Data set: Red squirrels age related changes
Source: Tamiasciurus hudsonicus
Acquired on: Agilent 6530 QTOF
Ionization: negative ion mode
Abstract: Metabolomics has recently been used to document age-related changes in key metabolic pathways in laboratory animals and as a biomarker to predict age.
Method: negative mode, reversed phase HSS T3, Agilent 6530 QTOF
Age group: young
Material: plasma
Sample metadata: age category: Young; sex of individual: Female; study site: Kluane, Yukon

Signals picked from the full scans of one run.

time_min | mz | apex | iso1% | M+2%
4.11 | 343.021 | 1.3e3 | - | -
4.16 | 137.024 | 2.9e3 | - | -
4.16 | 308.079 | 1.7e3 | - | -
4.16 | 361.097 | 1.3e3 | - | -
4.17 | 258.041 | 1.3e3 | - | -
4.23 | 164.929 | 1.6e3 | - | -
4.23 | 102.957 | 1.5e3 | - | -
4.27 | 161.036 | 2.7e3 | - | -
4.27 | 227.103 | 1.8e3 | - | -
4.28 | 129.055 | 3.9e3 | - | -
4.28 | 247.028 | 1.6e3 | - | -
4.30 | 99.045 | 1.2e3 | - | -
4.31 | 215.030 | 1.8e3 | - | -
4.32 | 258.993 | 2.5e3 | - | -
4.33 | 222.076 | 4.1e3 | 16 | -
4.35 | 269.067 | 3.9e3 | 14 | -
4.39 | 158.082 | 3.4e3 | - | -
4.39 | 164.929 | 1.6e3 | - | -
4.40 | 190.050 | 1.3e3 | - | -
4.41 | 275.079 | 1.3e3 | - | -
4.43 | 127.040 | 1.2e3 | - | -
4.47 | 254.928 | 1.5e3 | - | -
4.48 | 189.011 | 1.9e3 | - | -
4.49 | 187.014 | 4.8e3 | - | -
4.49 | 281.100 | 3.8e3 | 18 | -
4.49 | 145.043 | 2.0e3 | - | -
4.51 | 131.061 | 1.9e3 | - | -
4.51 | 265.031 | 1.8e3 | - | -
4.55 | 214.032 | 1.3e3 | - | -
4.57 | 205.839 | 2.3e3 | - | -
4.60 | 207.836 | 2.3e3 | - | -
4.70 | 259.130 | 4.2e3 | 17 | -
4.72 | 59.015 | 3.0e3 | - | -
4.72 | 189.030 | 3.0e3 | - | -
4.72 | 191.026 | 1.4e3 | - | -
4.72 | 255.935 | 1.4e3 | - | -
4.72 | 199.058 | 5.0e3 | 10 | -
4.77 | 349.095 | 1.5e3 | - | -
4.77 | 207.050 | 1.2e3 | - | -
4.77 | 138.056 | 2.5e3 | - | -
4.77 | 182.045 | 1.6e3 | - | -
4.85 | 151.040 | 1.8e3 | - | -
4.85 | 158.082 | 1.8e3 | - | -
4.87 | 187.014 | 6.2e3 | 9 | 35
4.87 | 259.013 | 2.4e3 | - | -
4.87 | 313.093 | 2.0e3 | - | -
4.87 | 256.932 | 1.6e3 | - | -
4.88 | 265.031 | 1.7e3 | - | -
4.88 | 254.999 | 1.2e3 | - | -
4.89 | 281.100 | 7.5e3 | 14 | -
4.89 | 85.066 | 1.2e3 | - | -
4.90 | 254.929 | 2.7e3 | - | -
4.91 | 289.898 | 2.8e3 | - | -
4.91 | 340.889 | 1.3e3 | - | -
4.91 | 198.046 | 1.2e3 | - | -
4.92 | 330.096 | 6.0e3 | 17 | -
4.92 | 236.009 | 3.0e3 | - | -
4.92 | 291.895 | 2.3e3 | 16 | 39
4.92 | 238.007 | 1.2e3 | - | -
4.92 | 349.910 | 1.2e3 | - | -
4.92 | 308.113 | 1.9e3 | - | -
4.92 | 338.892 | 1.6e3 | - | -
4.92 | 259.816 | 1.2e3 | - | -
4.93 | 246.038 | 5.6e3 | 13 | -
4.93 | 257.819 | 3.6e3 | - | -
4.93 | 214.028 | 2.7e3 | - | -
4.93 | 557.261 | 2.3e3 | 29 | -
4.93 | 134.061 | 1.6e3 | - | -
4.93 | 357.109 | 1.5e3 | 37 | -
4.93 | 379.091 | 1.3e3 | - | -
4.94 | 162.839 | 7.0e3 | 6 | 39
4.96 | 255.822 | 3.4e3 | - | -
4.99 | 189.076 | 2.8e3 | - | -
5.00 | 175.061 | 4.1e3 | - | -
5.07 | 121.029 | 2.7e3 | - | -
5.08 | 242.943 | 1.2e3 | - | -
5.12 | 211.060 | 1.4e3 | - | -
5.17 | 293.114 | 3.3e3 | 22 | -
5.17 | 137.024 | 6.7e3 | 8 | -
5.24 | 815.238 | 1.9e3 | 47 | -
5.24 | 769.233 | 1.5e3 | 39 | -
5.26 | 257.070 | 2.1e3 | - | -
5.27 | 215.033 | 1.6e3 | - | -
5.31 | 252.088 | 1.8e3 | 27 | -
5.31 | 242.941 | 1.2e3 | - | -
5.35 | 261.103 | 4.9e3 | 15 | 82
5.35 | 242.944 | 1.2e3 | - | -
5.36 | 259.109 | 1.2e3 | - | -
5.45 | 263.902 | 2.5e3 | - | -
5.45 | 201.076 | 1.8e3 | - | -
5.46 | 261.902 | 3.6e3 | - | -
5.46 | 266.996 | 3.4e3 | - | -
5.46 | 273.010 | 3.0e3 | - | -
5.46 | 359.886 | 1.3e3 | - | -
5.46 | 357.890 | 1.3e3 | - | -
5.46 | 347.115 | 1.2e3 | - | -
5.47 | 262.910 | 4.5e3 | - | -
5.47 | 359.035 | 3.0e3 | 23 | -
5.47 | 264.907 | 2.7e3 | - | -
5.47 | 256.966 | 1.7e3 | - | -
5.47 | 222.015 | 1.6e3 | - | -
5.47 | 262.908 | 5.0e3 | - | -
5.47 | 131.071 | 2.6e3 | - | -
5.47 | 226.933 | 1.5e3 | - | -
5.52 | 203.091 | 1.4e3 | - | -
5.54 | 163.040 | 1.6e3 | - | -
5.55 | 207.050 | 1.2e3 | - | -
5.63 | 363.144 | 1.5e3 | - | -
5.66 | 199.058 | 4.3e3 | - | -
5.66 | 59.015 | 1.6e3 | - | -
5.66 | 159.065 | 1.3e3 | - | -
5.67 | 431.155 | 3.0e3 | 20 | -
5.67 | 467.133 | 2.9e3 | 25 | 38
5.67 | 189.029 | 2.0e3 | - | -
5.72 | 336.073 | 1.2e3 | 31 | -
5.75 | 299.077 | 2.1e3 | 21 | -
5.76 | 328.041 | 1.3e3 | - | -
5.77 | 260.054 | 6.3e3 | 17 | -
5.77 | 250.026 | 3.8e3 | - | -
5.77 | 385.139 | 1.5e3 | - | -
5.77 | 228.043 | 3.2e3 | - | -
5.77 | 255.822 | 2.4e3 | - | -
5.77 | 74.025 | 2.3e3 | - | -
5.77 | 322.024 | 1.2e3 | - | -
5.77 | 252.023 | 1.2e3 | - | -
5.78 | 151.039 | 2.3e3 | - | -
5.82 | 163.042 | 2.0e3 | - | -
5.83 | 250.071 | 7.8e3 | 17 | -
5.86 | 363.108 | 1.4e3 | - | -
5.87 | 257.819 | 2.4e3 | - | -
5.87 | 164.836 | 1.9e3 | - | -
5.88 | 290.892 | 2.2e3 | - | -
5.88 | 327.858 | 1.6e3 | - | -
5.88 | 292.890 | 1.4e3 | - | -
5.88 | 385.872 | 1.3e3 | - | -
5.89 | 233.007 | 6.3e3 | 9 | -
5.89 | 121.029 | 5.8e3 | 12 | -
5.90 | 222.977 | 3.0e3 | - | -
5.90 | 325.861 | 1.8e3 | - | -
5.94 | 188.092 | 4.5e3 | - | -
5.97 | 173.081 | 1.2e3 | - | -
5.97 | 181.050 | 2.3e3 | - | -
5.97 | 188.037 | 1.5e3 | - | -
6.06 | 207.931 | 1.4e3 | - | -
6.10 | 131.071 | 1.8e3 | - | -
6.14 | 242.946 | 1.5e3 | - | -
6.22 | 305.116 | 1.5e3 | - | -
6.26 | 222.079 | 1.5e3 | - | -
6.31 | 189.029 | 2.2e3 | - | -
6.32 | 199.058 | 3.2e3 | - | -
6.37 | 201.024 | 1.2e3 | - | -
6.43 | 299.068 | 2.3e3 | - | -
6.43 | 135.045 | 1.5e3 | - | -
6.44 | 267.056 | 1.5e3 | - | -
6.46 | 267.053 | 1.7e3 | 30 | -
6.49 | 362.131 | 4.7e3 | - | -
6.49 | 397.107 | 3.9e3 | 26 | 38
6.50 | 429.117 | 2.7e3 | 20 | -
6.51 | 419.088 | 1.3e3 | - | -
6.52 | 203.091 | 1.4e3 | - | -
6.54 | 179.055 | 1.4e3 | - | -
6.56 | 199.057 | 3.2e3 | - | -
6.56 | 189.030 | 1.9e3 | - | -
6.60 | 215.032 | 1.3e3 | - | -
6.60 | 317.086 | 1.3e3 | - | -
6.62 | 190.050 | 1.2e3 | - | -
6.66 | 223.014 | 1.4e3 | - | -
6.67 | 233.042 | 2.4e3 | - | -
6.67 | 170.082 | 1.3e3 | - | -
6.70 | 207.051 | 1.3e3 | - | -
6.73 | 283.134 | 4.5e3 | 25 | -
6.73 | 381.112 | 4.1e3 | 25 | 37
6.73 | 239.143 | 1.5e3 | 24 | -
6.74 | 403.094 | 2.0e3 | - | -
6.75 | 413.122 | 3.6e3 | 27 | -
6.80 | 361.100 | 1.5e3 | - | -
6.81 | 241.116 | 2.6e3 | 20 | -
6.83 | 283.083 | 2.9e3 | - | -
6.84 | 273.092 | 1.4e3 | - | -
6.86 | 131.071 | 4.9e3 | 8 | -
6.89 | 192.066 | 1.2e3 | - | -
6.90 | 140.986 | 3.5e3 | - | -
6.98 | 172.098 | 7.1e3 | 12 | -
7.05 | 163.040 | 5.8e3 | 11 | -
7.06 | 207.010 | 1.3e3 | - | -
7.18 | 199.007 | 6.7e3 | 13 | -
7.19 | 161.046 | 1.7e3 | - | -
7.20 | 474.152 | 5.1e3 | 25 | -
7.23 | 206.081 | 2.2e3 | - | -
7.23 | 159.065 | 1.5e3 | - | -
7.23 | 143.071 | 1.4e3 | - | -
7.23 | 233.042 | 1.8e3 | - | -
7.26 | 241.106 | 1.2e3 | - | -
7.32 | 230.057 | 1.6e3 | - | -
7.33 | 240.085 | 3.7e3 | - | -
7.33 | 130.088 | 1.4e3 | - | -
7.33 | 163.040 | 1.2e3 | - | -
7.34 | 208.073 | 1.2e3 | - | -
7.41 | 242.944 | 1.5e3 | - | -
7.48 | 363.142 | 1.5e3 | - | -
7.50 | 179.043 | 1.7e3 | - | -
7.54 | 413.121 | 6.2e3 | 18 | -
7.54 | 414.124 | 1.4e3 | - | -
7.54 | 220.126 | 1.2e3 | - | -
7.55 | 403.093 | 2.5e3 | 29 | 49
7.55 | 205.066 | 1.6e3 | - | -
7.56 | 435.104 | 1.2e3 | - | -
7.57 | 204.066 | 6.6e3 | - | -
7.65 | 245.093 | 1.9e3 | - | -
7.67 | 233.022 | 1.5e3 | - | -
7.67 | 179.055 | 1.3e3 | - | -
7.67 | 217.108 | 1.3e3 | - | -
7.68 | 250.009 | 1.4e3 | - | -
7.73 | 229.016 | 1.2e3 | - | -
7.74 | 421.137 | 3.5e3 | 26 | -
7.74 | 375.131 | 2.4e3 | 20 | 25
7.75 | 411.107 | 1.8e3 | 28 | 37
7.75 | 164.928 | 1.8e3 | - | -
7.79 | 181.016 | 1.3e3 | - | -
7.86 | 469.114 | 1.8e3 | - | -
7.88 | 274.070 | 1.9e3 | - | -
7.88 | 186.113 | 1.7e3 | - | -
7.88 | 215.091 | 2.5e3 | - | -
7.91 | 255.822 | 2.2e3 | - | -
7.92 | 201.030 | 2.4e3 | - | -
7.93 | 211.058 | 5.4e3 | 10 | -
7.93 | 336.109 | 3.6e3 | 20 | -
7.94 | 205.839 | 2.3e3 | - | -
8.00 | 363.070 | 3.6e3 | - | -
8.01 | 353.041 | 1.6e3 | - | -
8.02 | 343.139 | 2.0e3 | - | -
8.02 | 175.022 | 1.2e3 | - | -
8.05 | 180.973 | 2.0e3 | - | -
8.07 | 197.024 | 1.2e3 | - | -
8.09 | 196.025 | 1.5e3 | - | -
8.09 | 207.051 | 1.3e3 | - | -
8.10 | 313.080 | 1.6e3 | - | -
8.12 | 207.930 | 1.4e3 | - | -
8.18 | 102.956 | 1.7e3 | - | -
8.18 | 242.941 | 1.3e3 | - | -
8.23 | 178.977 | 2.3e3 | - | -
8.28 | 207.836 | 2.2e3 | - | -
8.36 | 333.102 | 1.6e3 | - | -
8.37 | 397.114 | 1.4e3 | - | -
8.40 | 202.108 | 7.8e3 | 13 | -
8.40 | 575.198 | 3.8e3 | 28 | -
8.40 | 194.984 | 1.3e3 | - | -
8.42 | 222.001 | 1.3e3 | - | -
8.45 | 145.087 | 2.8e3 | - | -
8.45 | 207.051 | 1.2e3 | - | -
8.46 | 195.063 | 3.6e3 | 15 | -
8.53 | 242.942 | 1.2e3 | - | -
8.55 | 174.956 | 6.1e3 | - | -
8.58 | 171.066 | 2.3e3 | - | -
8.58 | 174.056 | 1.4e3 | - | -
8.60 | 471.075 | 2.2e3 | - | -
8.61 | 481.109 | 3.9e3 | 30 | -
8.61 | 476.093 | 1.2e3 | - | -
8.61 | 543.082 | 1.2e3 | - | -
8.62 | 781.221 | 4.1e3 | - | -
8.62 | 479.113 | 1.3e3 | - | -
8.63 | 441.122 | 1.4e3 | 31 | -
8.63 | 506.980 | 3.6e3 | - | -
8.63 | 775.225 | 3.5e3 | - | -
8.63 | 782.204 | 1.8e3 | - | -
8.63 | 445.060 | 1.3e3 | - | -
8.63 | 894.310 | 1.2e3 | 63 | -
8.64 | 473.005 | 2.6e3 | - | -
8.65 | 391.140 | 4.7e3 | - | -
8.65 | 221.133 | 3.6e3 | 17 | -
8.65 | 283.134 | 3.0e3 | 29 | -
8.65 | 408.133 | 2.0e3 | - | -
8.65 | 347.308 | 1.9e3 | - | -
8.65 | 443.107 | 1.8e3 | - | -
8.65 | 729.232 | 1.7e3 | 46 | -
8.66 | 143.086 | 4.7e3 | 17 | -
8.66 | 471.007 | 3.3e3 | - | -
8.66 | 408.129 | 2.2e3 | 18 | -
8.66 | 521.238 | 1.5e3 | 42 | -
8.66 | 894.816 | 1.2e3 | 68 | -
8.67 | 391.138 | 4.7e3 | 27 | -
8.67 | 508.976 | 3.6e3 | - | -
8.67 | 435.162 | 1.5e3 | - | -
8.67 | 755.246 | 1.4e3 | 44 | -
8.68 | 776.228 | 1.6e3 | 30 | -
8.68 | 831.227 | 1.3e3 | - | -
8.68 | 509.970 | 5.3e3 | 26 | -
8.68 | 197.808 | 1.3e3 | - | -
8.68 | 791.200 | 1.2e3 | - | -
8.69 | 779.248 | 1.4e3 | - | -
8.69 | 783.184 | 1.4e3 | - | -
8.70 | 781.225 | 4.5e3 | - | -
8.70 | 175.097 | 1.7e3 | - | -
8.70 | 565.987 | 1.6e3 | 32 | 82
8.70 | 479.114 | 1.4e3 | - | -
8.70 | 465.066 | 1.2e3 | - | -
8.71 | 475.092 | 4.3e3 | - | -
8.71 | 771.217 | 2.2e3 | 45 | 57
8.71 | 491.063 | 1.4e3 | - | -
8.71 | 783.173 | 1.3e3 | 48 | -
8.72 | 481.109 | 4.7e3 | - | -
8.72 | 471.075 | 2.7e3 | - | -
8.73 | 187.097 | 1.8e3 | - | -
8.73 | 201.112 | 1.3e3 | - | -
8.73 | 543.082 | 1.2e3 | - | -
8.77 | 204.066 | 2.8e3 | - | -
8.80 | 242.947 | 1.2e3 | - | -
8.85 | 140.986 | 3.9e3 | 9 | -
8.86 | 219.123 | 2.4e3 | - | -
8.86 | 145.087 | 1.6e3 | - | -
8.87 | 145.086 | 1.6e3 | - | -
8.89 | 217.108 | 1.9e3 | - | -
8.90 | 257.819 | 2.2e3 | - | -
8.91 | 275.104 | 1.5e3 | - | -
8.92 | 179.056 | 1.2e3 | - | -
8.93 | 343.087 | 1.7e3 | 27 | -
8.93 | 179.053 | 1.2e3 | - | -
8.95 | 397.115 | 1.8e3 | 21 | -
8.96 | 492.201 | 1.2e3 | - | -
8.97 | 242.944 | 1.3e3 | - | -
8.98 | 325.093 | 2.7e3 | - | -
9.06 | 159.102 | 2.1e3 | - | -
9.07 | 477.107 | 2.4e3 | 33 | -
9.07 | 348.320 | 1.6e3 | - | -
9.07 | 509.989 | 1.5e3 | - | -
9.07 | 775.247 | 1.2e3 | 60 | 62
9.08 | 483.124 | 3.4e3 | 26 | -
9.08 | 473.093 | 2.3e3 | - | -
9.08 | 473.023 | 2.2e3 | - | -
9.08 | 507.991 | 2.1e3 | - | -
9.08 | 475.021 | 1.5e3 | - | -
9.18 | 207.930 | 1.2e3 | - | -
9.20 | 190.928 | 1.5e3 | - | -
9.25 | 429.176 | 3.8e3 | 25 | -
9.29 | 363.181 | 1.2e3 | 32 | -
9.30 | 179.042 | 1.4e3 | - | -
9.31 | 164.927 | 2.0e3 | - | -
9.31 | 179.048 | 1.3e3 | - | -
9.31 | 361.097 | 1.2e3 | - | -
9.33 | 180.973 | 2.1e3 | - | -
9.42 | 134.866 | 2.0e3 | - | -
9.43 | 425.182 | 1.8e3 | - | -
9.46 | 313.130 | 1.4e3 | - | -
9.47 | 343.087 | 2.5e3 | - | -
9.47 | 349.106 | 1.8e3 | 22 | 36
9.57 | 345.132 | 2.7e3 | 29 | -
9.57 | 207.051 | 1.2e3 | - | -
9.59 | 309.077 | 3.2e3 | 24 | -
9.61 | 207.931 | 1.2e3 | - | -
9.62 | 181.050 | 1.2e3 | - | -
9.66 | 347.150 | 1.3e3 | - | -
9.69 | 145.087 | 3.6e3 | - | -
9.69 | 175.097 | 2.2e3 | - | -
9.72 | 267.124 | 2.1e3 | - | -
9.76 | 230.082 | 3.4e3 | - | -
9.78 | 189.112 | 1.5e3 | - | -
9.79 | 242.944 | 1.4e3 | - | -
9.80 | 245.149 | 1.6e3 | - | -
9.84 | 327.145 | 1.8e3 | - | -
9.84 | 317.116 | 4.3e3 | 21 | 32
9.86 | 207.930 | 1.6e3 | - | -
9.87 | 217.108 | 3.0e3 | - | -
9.90 | 429.212 | 1.4e3 | - | -
9.93 | 186.113 | 5.0e3 | 11 | -
10.03 | 207.930 | 1.4e3 | - | -
10.07 | 429.177 | 1.7e3 | - | -
10.11 | 295.118 | 1.5e3 | - | -
10.12 | 311.114 | 2.5e3 | - | -
10.13 | 132.868 | 1.7e3 | - | -
10.14 | 562.294 | 3.2e3 | 33 | 10
10.17 | 317.116 | 3.2e3 | - | -
10.18 | 327.145 | 3.5e3 | 19 | -
10.19 | 319.115 | 1.3e3 | - | -
10.20 | 189.113 | 1.8e3 | - | -
10.24 | 242.944 | 1.5e3 | - | -
10.25 | 235.925 | 1.2e3 | - | -
10.29 | 219.847 | 1.2e3 | - | -
10.29 | 429.177 | 1.4e3 | - | -
10.32 | 145.087 | 5.4e3 | 8 | -
10.34 | 283.153 | 1.2e3 | 26 | -
10.49 | 259.816 | 1.4e3 | - | -
10.51 | 245.138 | 1.3e3 | - | -
10.52 | 295.118 | 4.1e3 | 17 | -
10.56 | 261.135 | 1.4e3 | - | -
10.57 | 248.961 | 1.3e3 | - | -
10.60 | 188.072 | 1.3e3 | - | -
10.61 | 265.851 | 1.2e3 | - | -
10.64 | 203.128 | 2.2e3 | - | -
10.65 | 221.946 | 1.3e3 | - | -
10.66 | 247.022 | 6.2e3 | 13 | -
10.66 | 238.989 | 1.5e3 | - | -
10.67 | 236.993 | 4.9e3 | - | -
10.67 | 264.012 | 2.0e3 | - | -
10.67 | 339.877 | 1.2e3 | - | -
10.68 | 135.045 | 3.0e3 | - | -
10.68 | 381.060 | 2.1e3 | 21 | -
10.68 | 201.113 | 1.4e3 | - | -
10.74 | 265.853 | 1.2e3 | - | -
10.75 | 525.233 | 1.5e3 | - | -
10.76 | 295.118 | 2.2e3 | - | -
